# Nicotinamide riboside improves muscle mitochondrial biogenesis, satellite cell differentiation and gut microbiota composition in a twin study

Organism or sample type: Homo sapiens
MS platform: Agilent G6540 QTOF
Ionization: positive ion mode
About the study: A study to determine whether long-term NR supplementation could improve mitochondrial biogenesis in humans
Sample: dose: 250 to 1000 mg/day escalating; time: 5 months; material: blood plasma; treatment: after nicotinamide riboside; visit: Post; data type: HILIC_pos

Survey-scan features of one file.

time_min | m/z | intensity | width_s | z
1.07 | 115.085 | 5.4e2 | 23 | -
1.07 | 237.235 | 5.1e2 | 5 | -
1.07 | 392.247 | 5.0e2 | 6 | -
1.07 | 306.278 | 3.7e2 | 10 | -
1.08 | 171.148 | 5.1e2 | 12 | -
1.08 | 199.180 | 5.0e2 | 8 | -
1.08 | 484.404 | 4.6e2 | 4 | -
1.08 | 234.095 | 4.3e2 | 3 | -
1.08 | 174.127 | 3.9e2 | 12 | -
1.08 | 462.315 | 3.6e2 | 7 | -
1.09 | 283.177 | 7.0e2 | 9 | -
1.09 | 172.096 | 4.9e2 | 8 | -
1.09 | 344.229 | 4.9e2 | 21 | -
1.09 | 325.203 | 4.4e2 | 5 | -
1.09 | 279.159 | 4.0e2 | 8 | -
1.09 | 196.146 | 3.7e2 | 5 | -
1.10 | 382.379 | 7.2e2 | 20 | -
1.10 | 159.158 | 4.3e2 | 26 | -
1.10 | 170.128 | 4.0e2 | 7 | -
1.10 | 183.101 | 4.0e2 | 5 | -
1.10 | 396.902 | 3.5e2 | 4 | -
1.11 | 74.096 | 7.0e2 | 10 | -
1.11 | 408.332 | 6.1e2 | 3 | -
1.11 | 125.070 | 5.7e2 | 6 | -
1.11 | 396.332 | 4.2e2 | 5 | -
1.11 | 300.290 | 4.2e2 | 6 | -
1.11 | 680.514 | 3.5e2 | 4 | -
1.12 | 156.137 | 4.5e2 | 12 | -
1.12 | 79.990 | 3.7e2 | 3 | -
1.12 | 156.111 | 3.6e2 | 3 | -
1.12 | 173.958 | 3.5e2 | 9 | -
1.13 | 272.233 | 6.0e2 | 25 | -
1.13 | 372.273 | 5.4e2 | 11 | -
1.13 | 224.127 | 3.7e2 | 6 | -
1.13 | 703.539 | 3.3e2 | 21 | -
1.13 | 528.411 | 3.3e2 | 5 | -
1.14 | 316.323 | 5.8e2 | 6 | -
1.14 | 181.169 | 5.5e2 | 4 | -
1.14 | 381.341 | 5.1e2 | 13 | -
1.14 | 234.999 | 4.5e2 | 6 | -
1.14 | 435.284 | 4.5e2 | 4 | -
1.14 | 206.190 | 4.2e2 | 28 | -
1.14 | 229.118 | 3.9e2 | 6 | -
1.15 | 557.448 | 6.8e2 | 9 | -
1.15 | 363.314 | 6.2e2 | 7 | -
1.15 | 142.961 | 5.9e2 | 6 | -
1.15 | 184.933 | 5.1e2 | 21 | -
1.15 | 585.477 | 4.9e2 | 29 | -
1.15 | 167.154 | 4.5e2 | 14 | -
1.15 | 126.055 | 4.1e2 | 3 | -
1.15 | 421.350 | 4.1e2 | 6 | -
1.15 | 392.343 | 3.4e2 | 7 | -
1.16 | 428.379 | 6.2e2 | 10 | -
1.16 | 125.091 | 5.9e2 | 5 | -
1.16 | 710.205 | 4.8e2 | 27 | -
1.16 | 572.460 | 4.6e2 | 13 | -
1.16 | 672.519 | 4.6e2 | 6 | -
1.16 | 202.179 | 4.3e2 | 6 | -
1.16 | 131.081 | 3.5e2 | 7 | -
1.17 | 467.345 | 6.2e2 | 4 | -
1.17 | 576.373 | 5.3e2 | 6 | -
1.17 | 406.202 | 4.4e2 | 12 | -
1.18 | 210.160 | 7.0e2 | 31 | -
1.18 | 213.195 | 5.6e2 | 23 | -
1.18 | 156.113 | 5.3e2 | 3 | -
1.18 | 186.956 | 5.0e2 | 11 | -
1.18 | 304.891 | 4.2e2 | 14 | -
1.18 | 230.177 | 3.9e2 | 7 | -
1.18 | 225.195 | 3.5e2 | 6 | -
1.19 | 629.506 | 4.7e2 | 8 | -
1.19 | 388.256 | 4.7e2 | 12 | -
1.19 | 290.104 | 4.2e2 | 16 | -
1.19 | 244.263 | 3.3e2 | 6 | -
1.20 | 428.383 | 7.6e2 | 26 | -
1.20 | 153.138 | 4.3e2 | 13 | -
1.21 | 322.283 | 7.5e2 | 8 | -
1.21 | 454.373 | 6.5e2 | 7 | -
1.21 | 213.115 | 6.4e2 | 7 | -
1.21 | 381.338 | 6.2e2 | 8 | -
1.21 | 365.341 | 5.7e2 | 7 | -
1.22 | 172.097 | 6.2e2 | 5 | -
1.22 | 90.903 | 5.1e2 | 7 | -
1.22 | 260.974 | 5.1e2 | 8 | -
1.22 | 408.333 | 4.4e2 | 4 | -
1.22 | 462.320 | 3.7e2 | 4 | -
1.23 | 372.278 | 5.4e2 | 5 | -
1.23 | 410.347 | 4.6e2 | 16 | -
1.23 | 337.325 | 4.3e2 | 9 | -
1.23 | 364.142 | 4.1e2 | 24 | -
1.23 | 566.570 | 3.9e2 | 23 | -
1.24 | 277.198 | 5.9e2 | 13 | -
1.24 | 214.180 | 5.6e2 | 13 | -
1.24 | 257.223 | 5.4e2 | 13 | -
1.24 | 155.117 | 4.7e2 | 7 | -
1.24 | 133.927 | 3.9e2 | 4 | -
1.24 | 310.129 | 3.6e2 | 2 | -
1.24 | 228.131 | 3.3e2 | 6 | -
1.25 | 211.144 | 5.1e2 | 4 | -
1.25 | 128.116 | 4.1e2 | 14 | -
1.25 | 122.056 | 3.9e2 | 9 | -
1.26 | 242.222 | 7.3e2 | 14 | -
1.26 | 319.283 | 5.5e2 | 10 | -
1.26 | 224.175 | 4.4e2 | 13 | -
1.27 | 79.989 | 6.5e2 | 10 | -
1.27 | 158.961 | 5.8e2 | 21 | -
1.27 | 585.376 | 5.5e2 | 2 | -
1.27 | 213.141 | 5.5e2 | 6 | -
1.27 | 382.375 | 4.4e2 | 5 | -
1.27 | 442.336 | 3.8e2 | 8 | -
1.27 | 87.923 | 3.5e2 | 5 | -
1.28 | 256.174 | 7.0e2 | 13 | -
1.28 | 223.216 | 5.2e2 | 9 | -
1.28 | 184.985 | 5.1e2 | 24 | -
1.28 | 159.157 | 4.8e2 | 7 | -
1.29 | 352.323 | 5.2e2 | 5 | -
1.29 | 440.372 | 4.4e2 | 10 | -
1.29 | 202.177 | 3.6e2 | 5 | -
1.29 | 645.495 | 3.4e2 | 9 | -
1.30 | 127.086 | 5.4e2 | 18 | -
1.30 | 141.110 | 4.7e2 | 6 | -
1.30 | 354.340 | 4.5e2 | 7 | -
1.30 | 211.168 | 4.1e2 | 5 | -
1.30 | 244.264 | 4.0e2 | 4 | -
1.30 | 245.195 | 3.6e2 | 5 | -
1.31 | 422.345 | 5.9e2 | 23 | -
1.31 | 396.331 | 5.7e2 | 21 | -
1.31 | 306.279 | 5.3e2 | 9 | -
1.31 | 347.314 | 5.0e2 | 35 | -
1.31 | 344.225 | 4.0e2 | 7 | -
1.32 | 528.429 | 4.0e2 | 5 | -
1.32 | 542.429 | 3.7e2 | 9 | -
1.33 | 218.077 | 7.8e2 | 10 | -
1.33 | 378.324 | 7.7e2 | 12 | -
1.33 | 74.096 | 5.8e2 | 7 | -
1.33 | 272.230 | 5.8e2 | 5 | -
1.33 | 131.162 | 5.2e2 | 22 | -
1.33 | 157.169 | 4.5e2 | 15 | -
1.33 | 266.105 | 3.8e2 | 20 | -
1.33 | 392.287 | 3.6e2 | 7 | -
1.33 | 252.205 | 3.5e2 | 9 | -
1.34 | 243.135 | 6.6e2 | 7 | -
1.34 | 289.293 | 6.5e2 | 18 | -
1.34 | 365.346 | 4.8e2 | 12 | -
1.34 | 440.379 | 4.6e2 | 11 | -
1.34 | 208.168 | 4.5e2 | 9 | -
1.34 | 152.100 | 4.1e2 | 12 | -
1.34 | 90.903 | 4.0e2 | 4 | -
1.34 | 337.319 | 3.8e2 | 5 | -
1.34 | 172.169 | 3.5e2 | 4 | -
1.35 | 381.342 | 6.4e2 | 6 | -
1.36 | 290.285 | 5.7e2 | 12 | -
1.36 | 123.099 | 4.6e2 | 4 | -
1.36 | 156.113 | 4.6e2 | 15 | -
1.36 | 366.372 | 4.3e2 | 6 | -
1.36 | 195.186 | 4.2e2 | 2 | -
1.36 | 622.027 | 3.7e2 | 6 | -
1.36 | 239.080 | 3.3e2 | 5 | -
1.37 | 257.223 | 7.0e2 | 7 | -
1.37 | 283.177 | 5.6e2 | 4 | -
1.37 | 243.208 | 5.1e2 | 4 | -
1.37 | 150.111 | 4.3e2 | 10 | -
1.37 | 616.481 | 3.8e2 | 5 | -
1.37 | 213.197 | 3.5e2 | 5 | -
1.38 | 300.201 | 7.3e2 | 17 | -
1.38 | 344.229 | 5.1e2 | 5 | -
1.38 | 665.462 | 4.1e2 | 20 | -
1.39 | 528.431 | 5.3e2 | 6 | -
1.39 | 230.174 | 5.1e2 | 4 | -
1.39 | 396.357 | 5.0e2 | 23 | -
1.39 | 199.180 | 4.3e2 | 10 | -
1.39 | 294.254 | 3.4e2 | 2 | -
1.40 | 251.155 | 6.2e2 | 16 | -
1.40 | 454.372 | 4.3e2 | 11 | -
1.40 | 260.978 | 3.4e2 | 10 | -
1.41 | 251.187 | 6.0e2 | 4 | -
1.41 | 340.353 | 4.8e2 | 11 | -
1.41 | 119.088 | 4.0e2 | 7 | -
1.41 | 128.118 | 3.8e2 | 5 | -
1.43 | 283.175 | 7.1e2 | 12 | -
1.43 | 201.103 | 5.9e2 | 12 | -
1.43 | 234.223 | 4.9e2 | 23 | -
1.44 | 262.253 | 6.6e2 | 18 | -
1.44 | 410.346 | 5.5e2 | 14 | -
1.44 | 300.288 | 5.3e2 | 4 | -
1.44 | 585.473 | 4.7e2 | 16 | -
1.44 | 369.349 | 3.9e2 | 8 | -
1.44 | 280.238 | 3.9e2 | 24 | -
1.44 | 352.314 | 3.6e2 | 3 | -
1.45 | 195.183 | 5.3e2 | 9 | -
1.45 | 209.163 | 5.2e2 | 5 | -
1.45 | 186.956 | 4.6e2 | 9 | -
1.46 | 243.135 | 7.0e2 | 7 | -
1.46 | 171.150 | 5.8e2 | 4 | -
1.46 | 703.539 | 3.6e2 | 16 | -
1.46 | 312.158 | 3.6e2 | 6 | -
1.47 | 174.127 | 4.3e2 | 9 | -
1.47 | 498.399 | 4.1e2 | 10 | -
1.48 | 334.306 | 5.8e2 | 6 | -
1.48 | 125.986 | 4.8e2 | 12 | -
1.48 | 716.548 | 3.8e2 | 28 | -
